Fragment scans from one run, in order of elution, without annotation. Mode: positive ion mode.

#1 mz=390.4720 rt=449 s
144.052	107
170.086	86
183.068	120
185.120	108
188.035	190
191.114	196
195.118	142
200.059	152
212.074	92
213.088	145
230.142	195
247.140	100
248.131	93
272.108	109
290.102	124
314.167	97
332.178	211
342.123	180
343.157	118
344.143	340
345.193	92
354.179	419
355.125	105
360.205	183
362.228	447
371.132	100
372.180	999
373.166	255

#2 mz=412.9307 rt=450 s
150.121	402
191.127	37
204.160	390
231.149	33
253.169	70
291.066	59
351.091	262
352.049	47
354.264	38
382.180	999
383.165	192
394.189	33
395.129	35
396.283	510
397.220	46

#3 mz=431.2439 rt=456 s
157.119	75
267.121	103
269.132	118
273.144	91
279.145	75
283.181	89
285.116	56
297.153	68
311.070	66
314.162	63
349.279	91
353.316	52
371.144	142
372.122	74
373.110	57
373.984	72
387.152	89
392.204	58
393.294	103
394.173	104
395.156	441
396.172	111
410.812	55
411.237	999
412.220	523
413.271	846
413.947	55
414.201	138

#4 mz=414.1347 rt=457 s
150.109	100
151.144	37
198.166	34
204.133	100
212.161	42
253.146	34
269.114	67
295.189	145
296.217	46
301.135	34
313.169	31
341.280	38
343.071	30
352.050	53
379.065	47
382.176	999
383.161	364
384.138	54
394.252	243
395.213	161
396.285	271
397.029	38
397.248	148
412.340	98

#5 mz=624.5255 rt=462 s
359.202	67
377.260	67
419.262	631
420.235	160
437.283	79
447.283	59
448.280	195
449.365	53
456.291	62
465.325	41
474.278	49
500.275	110
501.212	65
507.315	328
508.344	103
518.338	80
519.252	62
525.188	66
536.299	999
537.327	356
587.005	78
588.318	117
589.292	62
604.874	48
605.329	274
606.242	100
607.237	244
608.222	144

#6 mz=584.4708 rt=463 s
242.172	344
243.105	201
265.948	164
280.173	340
284.297	195
319.247	240
322.197	221
325.213	212
340.299	174
358.257	167
378.204	166
398.222	330
410.503	164
416.203	200
432.343	205
442.361	180
452.263	256
460.303	629
478.300	999
496.328	654
540.258	240
541.271	181
546.990	278
548.346	179
549.983	249
565.219	848
566.286	743
567.085	253

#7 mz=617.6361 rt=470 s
181.112	49
209.109	150
293.308	43
294.071	46
296.188	77
322.150	931
323.146	208
393.236	269
394.228	45
409.259	111
420.472	30
421.204	999
422.218	125
504.158	33
599.229	32

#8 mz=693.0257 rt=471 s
249.027	43
285.010	45
369.170	45
393.061	45
459.235	35
495.197	33
513.149	109
531.076	53
628.143	95
629.163	48
630.215	566
631.221	203
645.176	34
647.259	195
648.244	68
649.264	42
655.092	55
656.135	31
657.258	94
663.381	33
673.192	132
674.317	64
674.944	42
675.359	999
676.311	433

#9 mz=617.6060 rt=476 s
181.048	56
209.101	146
294.069	65
296.158	65
321.745	81
322.106	873
323.140	187
393.183	323
394.271	43
409.243	123
421.201	999
422.195	152
504.109	32
598.263	61
599.293	51

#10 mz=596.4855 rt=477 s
319.186	108
343.155	86
359.224	90
393.238	118
394.224	127
401.249	75
418.137	77
419.260	846
420.206	278
436.208	81
437.241	283
438.277	97
477.243	117
478.154	163
479.234	999
480.223	358
497.264	231
507.199	121
516.317	123
536.297	634
537.300	139
560.274	78
561.278	95
569.074	79
577.164	79
578.257	124
579.098	170
580.109	64

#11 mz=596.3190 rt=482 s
319.164	85
333.270	174
334.280	85
393.258	502
394.216	213
395.263	70
401.263	80
419.278	645
420.303	122
435.272	72
436.250	233
437.235	222
460.295	75
477.248	567
478.265	676
479.282	999
480.311	282
497.241	242
507.165	90
518.332	99
536.269	557
537.313	178
560.235	135
561.105	77
577.184	84
578.235	307
579.088	175
580.047	97

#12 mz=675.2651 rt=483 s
302.112	293
372.157	59
391.204	67
419.210	111
420.248	158
508.321	79
520.180	999
521.187	540
522.252	124
528.360	102
529.419	64
585.279	207
586.192	67
603.377	59
613.299	179
614.108	65
629.317	106
630.361	67
631.315	795
632.294	155
637.205	62
639.221	98
647.393	146
655.148	124
656.199	118
657.301	619
658.237	302
659.396	126

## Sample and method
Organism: Fungi
Mass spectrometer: amaZon X
Preparation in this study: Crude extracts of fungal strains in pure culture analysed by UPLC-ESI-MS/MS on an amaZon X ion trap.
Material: crude extract of pure fungal culture
Setting: root endosphere isolate
Method: UPLC-ESI-MS/MS, amaZon X
Project: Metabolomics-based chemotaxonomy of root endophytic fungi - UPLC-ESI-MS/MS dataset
